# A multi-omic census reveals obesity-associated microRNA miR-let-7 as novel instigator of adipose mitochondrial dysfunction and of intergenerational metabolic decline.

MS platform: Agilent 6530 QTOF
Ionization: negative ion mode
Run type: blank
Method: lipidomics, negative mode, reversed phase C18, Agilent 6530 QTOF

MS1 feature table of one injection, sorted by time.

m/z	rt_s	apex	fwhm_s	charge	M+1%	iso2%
221.002	470	1.7e3	5	-	-	-
269.250	470	1.5e3	39	-	-	-
203.031	470	1.4e3	15	-	-	-
171.104	470	1.2e3	7	-	-	-
401.142	470	1.1e3	19	-	-	-
297.248	470	1.1e3	9	-	-	-
652.623	470	9.8e2	21	-	-	-
202.036	471	1.1e3	12	-	-	-
421.158	471	1.7e3	4	-	-	-
489.284	471	1.5e3	36	-	-	-
311.172	471	1.4e3	22	-	-	-
319.234	471	1.3e3	13	-	-	-
325.186	471	1.1e3	27	-	-	-
745.001	471	1.1e3	7	-	-	-
363.253	471	1.1e3	52	-	-	-
608.994	471	1.0e3	21	-	-	-
96.971	471	9.9e2	20	-	-	-
395.393	471	9.6e2	19	-	-	-
303.004	471	9.4e2	15	-	-	-
179.062	472	1.7e3	8	-	-	-
448.999	472	1.6e3	4	-	-	-
409.313	472	1.3e3	45	-	-	-
352.218	472	1.0e3	5	-	-	-
159.114	473	1.1e3	11	-	-	-
301.012	473	1.1e3	8	-	-	-
593.021	474	9.4e2	27	-	-	-
417.327	474	1.0e3	5	-	-	-
255.015	474	9.6e2	6	-	-	-
335.221	474	9.3e2	9	-	-	-
181.075	475	1.1e3	13	-	-	-
381.234	475	9.4e2	13	-	-	-
297.088	475	1.1e3	18	-	-	-
356.968	475	1.0e3	9	-	-	-
567.011	475	1.0e3	11	-	-	-
202.039	475	1.0e3	5	-	-	-
180.976	475	1.0e3	7	-	-	-
128.036	475	9.3e2	5	-	-	-
157.085	475	9.3e2	8	-	-	-
102.937	476	1.0e3	6	-	-	-
269.091	476	1.5e3	7	-	-	-
241.221	476	1.1e3	35	-	-	-
225.015	477	1.6e3	9	-	-	-
183.000	477	1.0e3	5	-	-	-
383.175	477	9.8e2	6	-	-	-
307.032	477	9.4e2	5	-	-	-
277.188	477	1.6e3	8	-	-	-
337.229	477	1.2e3	3	-	-	-
401.137	477	1.1e3	7	-	-	-
161.050	478	1.0e3	9	-	-	-
155.009	479	1.7e3	5	-	-	-
269.096	479	1.5e3	3	-	-	-
381.230	479	9.6e2	6	-	-	-
365.035	479	1.3e3	19	-	-	-
130.947	480	1.3e3	4	-	-	-
873.024	480	1.3e3	18	-	-	-
203.030	480	1.5e3	16	-	-	-
765.629	480	1.1e3	5	-	-	-
297.244	480	1.0e3	5	-	-	-
366.995	481	1.4e3	5	-	-	-
311.176	481	1.0e3	5	-	-	-
299.149	481	1.2e3	7	-	-	-
766.623	481	9.1e2	4	-	-	-
337.230	482	1.1e3	3	-	-	-
146.973	482	1.4e3	9	-	-	-
723.669	482	1.1e3	11	-	-	-
160.064	482	1.1e3	8	-	-	-
523.008	482	1.1e3	5	-	-	-
487.306	482	1.0e3	33	-	-	-
464.019	483	1.7e3	76	-	-	-
546.017	483	1.1e3	8	-	-	-
833.003	483	1.1e3	7	-	-	-
284.994	483	9.4e2	5	-	-	-
505.004	483	1.4e3	30	-	-	-
202.989	483	1.1e3	3	-	-	-
423.140	484	1.2e3	35	-	-	-
227.205	484	1.1e3	36	-	-	-
352.220	484	1.1e3	5	-	-	-
157.085	484	9.3e2	2	-	-	-
159.114	485	1.1e3	20	-	-	-
240.100	485	9.9e2	4	-	-	-
212.102	485	9.1e2	3	-	-	-
159.080	485	1.7e3	9	-	-	-
701.024	486	1.5e3	84	-	-	-
810.645	486	1.1e3	9	1	61	-
499.028	486	1.1e3	13	-	-	-
520.970	486	1.1e3	6	-	-	-
171.137	486	9.8e2	22	-	-	-
780.634	486	1.4e3	9	-	-	-
353.203	486	1.3e3	3	-	-	-
239.000	486	1.1e3	7	-	-	-
297.086	486	1.1e3	4	-	-	-
303.003	486	1.0e3	16	-	-	-
666.639	487	1.5e3	11	-	-	-
417.038	487	1.4e3	39	-	-	-
179.060	487	1.4e3	28	-	-	-
669.008	487	1.5e3	95	-	-	-
269.093	487	1.4e3	18	-	-	-
628.023	487	1.4e3	54	-	-	-
234.980	487	1.2e3	27	-	-	-
311.172	487	1.1e3	10	-	-	-
